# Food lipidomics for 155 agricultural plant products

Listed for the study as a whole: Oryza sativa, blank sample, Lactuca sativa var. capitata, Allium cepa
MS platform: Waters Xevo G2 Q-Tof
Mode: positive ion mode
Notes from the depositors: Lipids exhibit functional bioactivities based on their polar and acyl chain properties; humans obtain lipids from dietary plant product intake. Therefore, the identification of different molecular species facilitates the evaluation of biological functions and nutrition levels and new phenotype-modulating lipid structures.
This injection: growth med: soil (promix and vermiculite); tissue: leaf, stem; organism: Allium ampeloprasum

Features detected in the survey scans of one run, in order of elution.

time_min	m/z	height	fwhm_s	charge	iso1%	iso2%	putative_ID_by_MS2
6.52	856.6769	4.3e3	8	1	46	9
6.52	399.3249	3.3e3	5	-	-	-
6.53	694.6330	2.9e3	5	1	53	-
6.56	413.8007	1.7e3	19	2	41	-
6.58	697.6818	2.4e3	7	-	-	-
6.58	782.6423	2.3e3	13	-	-	-
6.58	590.5199	1.9e3	4	-	-	-
6.58	893.5391	1.8e3	17	-	-	-
6.58	696.6833	5.4e3	5	1	49	-
6.58	782.5658	1.7e3	13	-	-	-
6.61	758.5748	1.8e3	4	-	-	-
6.62	860.7312	2.3e4	5	1	58	18	C53H98NO7+
6.62	758.5678	1.8e3	15	-	-	-
6.64	397.3830	2.6e3	6	1	38	-
6.64	865.6928	2.1e3	5	1	55	23
6.67	886.7471	2.9e3	4	-	-	-
6.70	758.5675	1.9e3	5	-	-	-
6.70	893.5466	1.7e3	2	-	-	-
6.71	850.6142	3.7e3	5	1	59	13
6.76	558.5254	1.8e3	7	-	-	-
6.77	468.5125	4.7e4	7	1	42	6
6.77	451.4861	3.0e4	7	1	36	5
6.77	918.9935	5.7e3	6	1	66	-
6.78	893.5315	2.2e3	7	-	-	-
6.80	716.6677	1.1e4	6	1	56	10
6.87	574.5564	2.8e3	5	1	58	-
6.88	864.6299	3.6e4	5	1	63	23
6.88	1464.9903	2.9e3	15	1	93	-
6.88	296.2574	2.8e3	4	1	23	-
6.88	922.6818	2.6e3	5	1	66	-
6.88	557.5290	2.1e3	3	-	-	-
6.92	397.3116	2.1e3	6	-	-	-
6.95	625.5185	3.5e3	5	1	37	-
6.96	535.4316	1.7e3	4	-	-	-
6.97	758.5689	1.8e3	6	-	-	-
6.98	893.5391	1.7e3	7	1	66	-
6.98	391.2820	1.7e3	22	-	-	-
6.99	648.5879	1.8e3	5	-	-	-
7.00	722.6571	3.7e3	3	-	-	-
7.00	723.6694	2.7e3	4	-	-	-
7.01	654.6532	6.7e3	5	1	60	12
7.01	749.6175	2.7e3	9	-	-	-
7.01	858.5215	2.6e3	5	-	-	-
7.01	619.6132	2.1e3	3	1	48	-
7.03	766.6459	1.6e4	5	1	51	-
7.03	855.5180	4.6e3	5	1	45	-
7.03	758.5567	1.6e3	4	-	-	-
7.04	748.6155	3.0e3	4	-	-	-
7.07	535.4277	5.5e3	9	-	-	-
7.07	1449.9799	1.8e3	11	1	101	54
7.07	1467.0005	8.4e3	13	1	80	36
7.07	1010.8345	2.1e3	7	-	-	-
7.08	399.3234	2.3e3	5	1	24	-
7.09	888.7586	6.6e3	5	1	55	-
7.09	812.6508	5.3e3	4	1	41	-
7.09	627.5318	3.1e3	3	1	38	-
7.09	1449.9642	2.5e3	6	-	-	-
7.12	768.6617	2.4e4	5	1	61	20
7.12	872.5677	2.2e3	7	-	-	-
7.14	857.5310	6.3e3	7	1	61	93
7.14	751.6332	5.9e3	5	1	60	-
7.14	750.6290	5.6e3	6	-	-	-
7.14	893.7221	3.5e3	5	1	25	-
7.15	890.7189	7.2e4	5	1	61	19
7.15	931.7447	6.9e3	5	1	80	-
7.16	933.7668	1.7e3	6	-	-	-
7.22	594.4753	3.0e3	9	1	50	-
7.23	882.7291	1.2e4	4	1	56	21
7.23	535.4274	6.0e3	8	-	-	-
7.24	971.6033	1.8e3	5	-	-	-
7.26	914.7800	3.3e3	5	-	-	-
7.26	872.5731	2.7e3	9	-	-	-
7.26	966.8257	2.7e3	11	-	-	-
7.26	610.6095	2.7e3	5	-	-	-
7.26	593.5856	2.2e3	4	1	49	-
7.27	586.5535	3.1e3	4	1	38	-
7.28	888.7596	1.7e3	2	1	45	-
7.28	915.7822	1.7e3	6	-	-	-
7.29	1468.0121	2.8e3	9	-	-	-
7.31	465.5031	2.2e3	4	-	-	-
7.33	866.7194	4.4e3	5	1	64	32
7.34	867.7218	2.4e3	4	-	-	-
7.34	835.7142	1.5e3	5	-	-	-
7.35	758.5651	1.9e3	33	-	-	-
7.39	902.7760	1.8e3	5	1	64	-
7.40	966.8283	4.1e3	8	1	83	31
7.40	1469.0194	1.6e3	10	-	-	-
7.42	892.7370	1.1e5	5	1	64	20	TG 54:8, C57H94O6 [M+NH4]+
7.42	897.6899	1.9e3	5	-	-	-
7.43	933.7639	1.0e4	5	1	65	21
7.45	784.7315	3.7e3	5	1	50	-
7.48	872.5792	2.1e3	10	-	-	-
7.48	854.7252	2.0e3	5	1	60	20
7.48	621.6149	2.0e3	9	1	35	7
7.49	397.3097	1.7e3	6	-	-	-
7.51	881.7455	1.7e3	3	-	-	-
7.53	916.7946	2.6e4	6	1	55	21	C57H102O7 [M+NH4]+
7.53	842.7221	4.1e3	6	-	-	-
7.54	652.6588	1.6e3	9	1	40	-
7.56	630.5789	4.3e3	6	1	43	-
